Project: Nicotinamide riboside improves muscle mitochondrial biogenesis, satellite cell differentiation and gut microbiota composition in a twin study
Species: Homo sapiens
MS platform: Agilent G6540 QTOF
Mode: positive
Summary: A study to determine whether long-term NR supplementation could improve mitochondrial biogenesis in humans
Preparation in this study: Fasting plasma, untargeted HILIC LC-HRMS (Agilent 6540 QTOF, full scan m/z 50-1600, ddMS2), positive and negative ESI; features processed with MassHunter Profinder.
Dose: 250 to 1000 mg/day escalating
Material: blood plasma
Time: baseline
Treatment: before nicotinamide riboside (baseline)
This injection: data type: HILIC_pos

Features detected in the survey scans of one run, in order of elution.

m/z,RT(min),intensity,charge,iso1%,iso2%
344.229,1.80,3.8e2,-,-,-
512.335,1.81,1.8e3,1,40,-
266.112,1.81,9.0e2,-,-,-
283.177,1.81,4.3e2,-,-,-
347.317,1.82,4.5e2,-,-,-
406.204,1.82,4.4e2,-,-,-
134.118,1.83,1.3e3,-,-,-
537.535,1.83,1.2e3,-,-,-
316.321,1.83,6.7e2,-,-,-
279.168,1.83,5.5e2,-,-,-
672.525,1.83,5.0e2,-,-,-
226.082,1.84,1.9e3,-,-,-
565.567,1.84,7.5e2,-,-,-
243.207,1.84,6.2e2,-,-,-
156.112,1.84,4.0e2,-,-,-
336.313,1.85,1.1e3,-,-,-
349.295,1.85,4.8e2,-,-,-
319.283,1.85,4.3e2,-,-,-
168.123,1.86,8.9e2,-,-,-
378.325,1.86,7.9e2,-,-,-
536.331,1.86,7.3e2,-,-,-
133.060,1.86,4.4e2,-,-,-
780.555,1.86,4.0e2,-,-,-
500.276,1.87,1.5e3,1,32,-
359.126,1.87,7.9e2,-,-,-
557.445,1.87,7.6e2,-,-,-
180.087,1.87,4.5e2,-,-,-
285.298,1.88,7.5e2,-,-,-
155.117,1.88,6.9e2,-,-,-
386.126,1.88,6.6e2,-,-,-
260.073,1.88,6.2e2,-,-,-
181.072,1.88,6.1e2,-,-,-
454.370,1.88,4.7e2,-,-,-
337.274,1.88,4.3e2,-,-,-
472.376,1.88,3.7e2,-,-,-
538.348,1.89,9.2e2,-,-,-
139.050,1.89,8.7e2,-,-,-
287.170,1.89,5.3e2,-,-,-
289.292,1.89,4.9e2,-,-,-
142.098,1.89,4.6e2,-,-,-
498.400,1.89,3.9e2,-,-,-
199.082,1.90,2.2e3,-,-,-
265.117,1.90,1.9e3,-,-,-
541.370,1.90,9.1e2,-,-,-
100.051,1.90,7.4e2,-,-,-
143.154,1.90,7.3e2,-,-,-
358.091,1.90,6.4e2,-,-,-
290.284,1.90,4.8e2,-,-,-
198.157,1.90,4.7e2,-,-,-
223.217,1.90,4.1e2,-,-,-
780.552,1.90,3.8e2,-,-,-
454.294,1.91,1.8e3,1,27,-
485.359,1.91,1.3e3,-,-,-
382.384,1.91,5.2e2,-,-,-
251.153,1.91,5.1e2,-,-,-
537.333,1.91,3.8e2,-,-,-
476.277,1.92,1.0e3,-,-,-
385.353,1.92,6.3e2,-,-,-
626.300,1.94,1.2e3,-,-,-
536.336,1.94,6.7e2,1,44,-
229.196,1.94,6.3e2,-,-,-
304.155,1.94,6.1e2,-,-,-
147.983,1.94,3.7e2,-,-,-
337.316,1.95,4.5e2,-,-,-
440.383,1.95,4.4e2,-,-,-
192.106,1.96,1.8e3,-,-,-
391.286,1.96,1.0e3,-,-,-
530.324,1.96,8.4e2,-,-,-
322.286,1.96,7.2e2,-,-,-
175.080,1.96,7.2e2,-,-,-
301.120,1.96,7.0e2,-,-,-
213.145,1.96,5.6e2,-,-,-
221.168,1.96,5.3e2,-,-,-
313.157,1.97,1.1e3,-,-,-
409.371,1.97,9.4e2,-,-,-
570.257,1.97,9.0e2,-,-,-
112.039,1.97,7.6e2,-,-,-
310.165,1.97,7.5e2,-,-,-
257.224,1.97,7.4e2,-,-,-
195.148,1.97,6.0e2,-,-,-
710.206,1.97,5.3e2,-,-,-
300.202,1.97,4.1e2,-,-,-
615.178,1.97,3.9e2,-,-,-
170.127,1.97,3.9e2,-,-,-
338.145,1.97,3.8e2,-,-,-
145.985,1.98,9.5e2,-,-,-
336.317,1.98,9.0e2,-,-,-
199.131,1.98,7.7e2,-,-,-
1073.558,1.98,6.2e2,1,59,-
546.355,1.98,4.9e2,-,-,-
245.194,1.98,4.0e2,-,-,-
1051.573,1.99,1.1e3,1,50,-
564.248,1.99,9.4e2,1,57,-
679.511,1.99,6.7e2,-,-,-
391.342,1.99,6.2e2,-,-,-
133.077,1.99,3.9e2,-,-,-
1027.578,2.00,1.2e3,1,52,-
226.182,2.00,6.2e2,-,-,-
124.039,2.00,5.7e2,-,-,-
200.165,2.00,4.8e2,-,-,-
223.217,2.00,4.1e2,-,-,-
111.055,2.00,3.7e2,-,-,-
243.134,2.01,2.0e3,-,-,-
550.288,2.01,1.1e3,-,-,-
337.143,2.01,1.0e3,-,-,-
924.014,2.01,4.8e2,-,-,-
111.091,2.01,4.8e2,-,-,-
1049.558,2.01,3.9e2,-,-,-
276.196,2.02,1.1e3,-,-,-
540.250,2.02,8.8e2,-,-,-
1003.576,2.02,7.8e2,1,74,-
174.124,2.02,7.0e2,-,-,-
309.298,2.02,5.3e2,-,-,-
408.330,2.02,4.7e2,-,-,-
280.238,2.02,4.6e2,-,-,-
548.333,2.02,4.5e2,-,-,-
289.293,2.02,3.9e2,-,-,-
384.347,2.03,1.5e3,-,-,-
546.256,2.03,8.5e2,-,-,-
1025.558,2.03,7.8e2,-,-,-
251.185,2.03,5.8e2,-,-,-
366.372,2.03,4.5e2,-,-,-
408.179,2.03,3.8e2,-,-,-
402.233,2.04,4.9e2,-,-,-
534.317,2.05,1.6e3,1,33,-
506.320,2.05,3.9e2,-,-,-
122.054,2.06,9.2e2,-,-,-
385.349,2.06,7.7e2,-,-,-
351.329,2.06,7.6e2,-,-,-
181.133,2.06,6.9e2,-,-,-
322.282,2.06,6.5e2,-,-,-
142.097,2.06,5.1e2,-,-,-
520.280,2.06,4.8e2,-,-,-
536.330,2.06,4.7e2,-,-,-
688.519,2.06,4.4e2,-,-,-
262.253,2.07,6.1e2,-,-,-
134.118,2.07,4.5e2,-,-,-
193.145,2.07,4.1e2,-,-,-
226.179,2.08,8.9e2,-,-,-
983.604,2.08,5.0e2,-,-,-
454.374,2.08,4.9e2,-,-,-
208.170,2.08,4.4e2,-,-,-
301.139,2.09,9.8e2,-,-,-
159.149,2.09,9.2e2,-,-,-
272.232,2.09,6.8e2,-,-,-
156.113,2.09,5.7e2,-,-,-
155.118,2.09,5.5e2,-,-,-
601.471,2.09,5.0e2,-,-,-
981.592,2.09,4.3e2,-,-,-
167.153,2.09,3.9e2,-,-,-
522.257,2.10,1.3e3,-,-,-
248.093,2.10,9.1e2,-,-,-
247.108,2.10,7.5e2,-,-,-
172.096,2.10,5.9e2,-,-,-
358.206,2.10,5.8e2,-,-,-
518.264,2.10,5.3e2,-,-,-
378.173,2.10,5.1e2,-,-,-
484.386,2.10,4.2e2,-,-,-
453.350,2.10,4.0e2,-,-,-
148.042,2.11,1.1e3,-,-,-
266.223,2.11,8.6e2,-,-,-
112.050,2.11,7.1e2,-,-,-
283.177,2.11,4.1e2,-,-,-
199.182,2.11,4.0e2,-,-,-
354.340,2.11,3.8e2,-,-,-
515.412,2.11,3.7e2,-,-,-
428.337,2.12,9.6e2,-,-,-
224.129,2.12,6.8e2,-,-,-
129.065,2.12,6.3e2,-,-,-
319.284,2.12,4.9e2,-,-,-
364.140,2.12,4.1e2,-,-,-
305.269,2.12,3.7e2,-,-,-
126.066,2.13,1.2e3,-,-,-
199.129,2.13,7.4e2,-,-,-
195.185,2.13,6.5e2,-,-,-
349.294,2.13,4.0e2,-,-,-
143.119,2.14,8.1e2,-,-,-
109.076,2.14,6.1e2,-,-,-
541.454,2.14,4.9e2,-,-,-
408.333,2.14,4.5e2,-,-,-
283.174,2.14,4.4e2,-,-,-
162.128,2.14,4.4e2,-,-,-
422.346,2.14,3.8e2,-,-,-
214.182,2.15,4.8e2,-,-,-
256.173,2.15,4.5e2,-,-,-
538.229,2.15,4.2e2,-,-,-
298.115,2.16,1.8e3,-,-,-
955.576,2.16,1.5e3,1,45,24
516.248,2.16,1.1e3,1,41,-
314.179,2.16,9.3e2,-,-,-
977.561,2.16,8.4e2,-,-,-
129.102,2.16,7.8e2,-,-,-
523.260,2.16,4.6e2,-,-,-
120.101,2.16,3.9e2,-,-,-
306.276,2.16,3.7e2,-,-,-
285.298,2.17,8.7e2,-,-,-
372.278,2.17,4.8e2,-,-,-
746.563,2.17,3.7e2,-,-,-
256.263,2.17,3.7e2,-,-,-
538.536,2.18,6.2e2,-,-,-
111.056,2.18,5.8e2,-,-,-
171.149,2.18,4.6e2,-,-,-
337.277,2.18,4.4e2,-,-,-
144.101,2.19,1.1e3,-,-,-
697.339,2.19,8.0e2,-,-,-
229.199,2.19,6.7e2,-,-,-
498.257,2.20,9.0e2,-,-,-
193.141,2.20,6.4e2,-,-,-
245.187,2.21,1.3e3,-,-,-
282.279,2.21,7.5e2,-,-,-
492.247,2.21,6.0e2,-,-,-
156.113,2.21,3.9e2,-,-,-
230.139,2.22,7.9e2,-,-,-
154.097,2.22,4.2e2,-,-,-
251.188,2.23,4.9e2,-,-,-
196.144,2.23,4.0e2,-,-,-
422.349,2.23,3.8e2,-,-,-
381.339,2.24,6.4e2,-,-,-
708.495,2.24,5.3e2,-,-,-
157.169,2.24,4.6e2,-,-,-
347.315,2.24,4.4e2,-,-,-
358.092,2.25,7.3e2,-,-,-
157.133,2.25,6.5e2,-,-,-
237.233,2.25,6.1e2,-,-,-
391.288,2.25,5.7e2,-,-,-
334.137,2.25,3.8e2,-,-,-
227.175,2.26,1.4e3,-,-,-
271.093,2.26,1.1e3,-,-,-
452.277,2.26,1.1e3,-,-,-
257.222,2.26,7.3e2,-,-,-
131.162,2.26,5.0e2,-,-,-
181.170,2.26,4.9e2,-,-,-
665.460,2.26,4.3e2,-,-,-
159.066,2.27,5.5e2,-,-,-
193.144,2.27,5.2e2,-,-,-
299.139,2.28,1.2e3,-,-,-
296.150,2.28,9.8e2,-,-,-
90.091,2.28,8.0e2,-,-,-
203.064,2.28,6.6e2,-,-,-
680.339,2.28,4.6e2,-,-,-
454.370,2.28,4.4e2,-,-,-
708.506,2.28,4.3e2,-,-,-
297.152,2.28,4.0e2,-,-,-
703.539,2.28,4.0e2,-,-,-
243.205,2.29,5.4e2,-,-,-
675.676,2.29,4.9e2,-,-,-
483.409,2.30,1.4e3,1,25,-
170.128,2.30,3.7e2,-,-,-
378.323,2.31,7.6e2,-,-,-
565.566,2.31,6.6e2,-,-,-
488.281,2.31,4.8e2,-,-,-
319.285,2.31,3.9e2,-,-,-
396.356,2.32,4.8e2,-,-,-
466.299,2.33,1.0e3,-,-,-
518.321,2.33,4.3e2,-,-,-
158.154,2.35,1.2e3,-,-,-
210.159,2.35,5.1e2,-,-,-
147.983,2.35,4.0e2,-,-,-
123.055,2.35,3.9e2,-,-,-
250.145,2.36,1.1e3,-,-,-
386.123,2.36,5.1e2,-,-,-
243.132,2.36,4.7e2,-,-,-
251.180,2.36,4.3e2,-,-,-
142.097,2.36,4.0e2,-,-,-
365.346,2.37,5.3e2,-,-,-
472.374,2.37,4.2e2,-,-,-
251.152,2.38,6.1e2,-,-,-
162.129,2.38,6.0e2,-,-,-
521.272,2.39,4.9e2,-,-,-
243.209,2.39,4.7e2,-,-,-
364.306,2.39,4.4e2,-,-,-
688.515,2.39,4.1e2,-,-,-
155.081,2.40,5.2e2,-,-,-
319.285,2.40,5.0e2,-,-,-
153.102,2.40,4.1e2,-,-,-
195.147,2.41,8.3e2,-,-,-
454.376,2.41,5.1e2,-,-,-
388.256,2.41,4.7e2,-,-,-
484.384,2.42,4.9e2,-,-,-
119.089,2.42,4.7e2,-,-,-
114.055,2.43,8.4e2,-,-,-
316.322,2.43,8.0e2,-,-,-
282.279,2.43,7.8e2,-,-,-
229.196,2.43,4.8e2,-,-,-
222.113,2.43,3.8e2,-,-,-
497.342,2.44,6.9e2,-,-,-
523.287,2.45,5.6e2,-,-,-
139.051,2.45,4.3e2,-,-,-
262.254,2.46,4.4e2,-,-,-
172.097,2.46,3.9e2,-,-,-
129.103,2.47,1.2e3,-,-,-
469.389,2.47,6.1e2,-,-,-
746.562,2.47,4.9e2,-,-,-
601.476,2.47,4.1e2,-,-,-
185.165,2.47,3.9e2,-,-,-
169.133,2.47,3.7e2,-,-,-
146.117,2.49,4.9e2,-,-,-
524.371,2.49,4.5e2,-,-,-
439.382,2.51,2.0e3,-,-,-
448.304,2.51,8.8e2,-,-,-
168.122,2.51,6.3e2,-,-,-
659.517,2.51,5.2e2,-,-,-
372.276,2.51,4.9e2,-,-,-
147.056,2.51,4.6e2,-,-,-
466.317,2.52,7.8e2,-,-,-
195.185,2.52,5.7e2,-,-,-
142.097,2.52,5.2e2,-,-,-
290.285,2.52,4.7e2,-,-,-
406.200,2.52,3.9e2,-,-,-
484.410,2.52,3.8e2,-,-,-
208.134,2.52,3.7e2,-,-,-
488.297,2.53,1.0e3,-,-,-
209.166,2.53,6.2e2,-,-,-
266.226,2.53,5.8e2,-,-,-
243.207,2.53,5.7e2,-,-,-
347.314,2.53,5.6e2,-,-,-
498.402,2.54,5.1e2,-,-,-
394.315,2.54,3.8e2,-,-,-
430.297,2.55,5.8e2,-,-,-
120.102,2.55,4.2e2,-,-,-
364.142,2.55,3.7e2,-,-,-
260.149,2.56,1.1e3,-,-,-
440.383,2.56,4.9e2,-,-,-
272.235,2.57,7.0e2,-,-,-
111.055,2.57,4.7e2,-,-,-
210.162,2.57,4.7e2,-,-,-
288.231,2.57,4.1e2,-,-,-
454.372,2.57,4.0e2,-,-,-
64.016,2.58,2.1e3,-,-,-
257.222,2.58,6.1e2,-,-,-
279.169,2.59,1.3e3,-,-,-
114.128,2.59,6.9e2,-,-,-
312.159,2.59,6.1e2,-,-,-
80.947,2.59,4.1e2,-,-,-
259.014,2.60,1.0e3,-,-,-
251.156,2.60,4.8e2,-,-,-
158.067,2.60,4.1e2,-,-,-
250.179,2.60,3.9e2,-,-,-
190.050,2.61,1.1e3,-,-,-
359.123,2.61,7.7e2,-,-,-
302.195,2.61,7.7e2,-,-,-
382.379,2.61,7.6e2,-,-,-
193.142,2.61,6.0e2,-,-,-
679.510,2.61,5.7e2,-,-,-
289.292,2.61,5.1e2,-,-,-
364.310,2.61,5.1e2,-,-,-
229.198,2.61,4.8e2,-,-,-
123.054,2.61,3.8e2,-,-,-
453.398,2.62,9.6e2,-,-,-
406.328,2.62,5.9e2,-,-,-
285.219,2.62,3.9e2,-,-,-
484.387,2.62,3.8e2,-,-,-
153.140,2.62,3.7e2,-,-,-
122.081,2.63,1.0e3,-,-,-
266.223,2.63,7.4e2,-,-,-
136.050,2.63,7.0e2,-,-,-
363.310,2.64,8.4e2,-,-,-
256.174,2.64,5.3e2,-,-,-
72.044,2.64,3.9e2,-,-,-
365.342,2.65,6.1e2,-,-,-
209.101,2.66,1.0e3,-,-,-
226.130,2.66,6.9e2,-,-,-
174.125,2.66,6.1e2,-,-,-
158.117,2.66,4.3e2,-,-,-
231.085,2.67,1.2e3,-,-,-
299.139,2.67,9.9e2,-,-,-
195.148,2.67,5.5e2,-,-,-
422.348,2.67,4.6e2,-,-,-
62.929,2.67,4.3e2,-,-,-
128.081,2.67,3.9e2,-,-,-
288.089,2.68,5.1e2,-,-,-
146.117,2.68,4.4e2,-,-,-
566.562,2.68,4.1e2,-,-,-
224.131,2.68,4.0e2,-,-,-
285.297,2.69,8.8e2,-,-,-
378.325,2.69,7.8e2,-,-,-
90.935,2.69,5.6e2,-,-,-
266.172,2.69,4.9e2,-,-,-
349.295,2.69,4.5e2,-,-,-
528.434,2.69,4.3e2,-,-,-
672.524,2.69,4.3e2,-,-,-
59.060,2.69,4.2e2,-,-,-
170.129,2.69,4.2e2,-,-,-
541.450,2.70,8.4e2,-,-,-
702.536,2.70,7.8e2,-,-,-
213.146,2.70,4.5e2,-,-,-
484.406,2.70,3.9e2,-,-,-
237.233,2.71,5.7e2,-,-,-
385.350,2.71,4.7e2,-,-,-
675.675,2.71,4.4e2,-,-,-
89.060,2.72,5.4e2,-,-,-
213.197,2.72,5.2e2,-,-,-
682.354,2.72,4.8e2,-,-,-
166.122,2.72,4.1e2,-,-,-
336.314,2.73,1.1e3,-,-,-
157.169,2.73,6.1e2,-,-,-
660.373,2.73,5.6e2,-,-,-
760.578,2.73,5.0e2,-,-,-
251.157,2.73,4.7e2,-,-,-
183.148,2.73,4.3e2,-,-,-
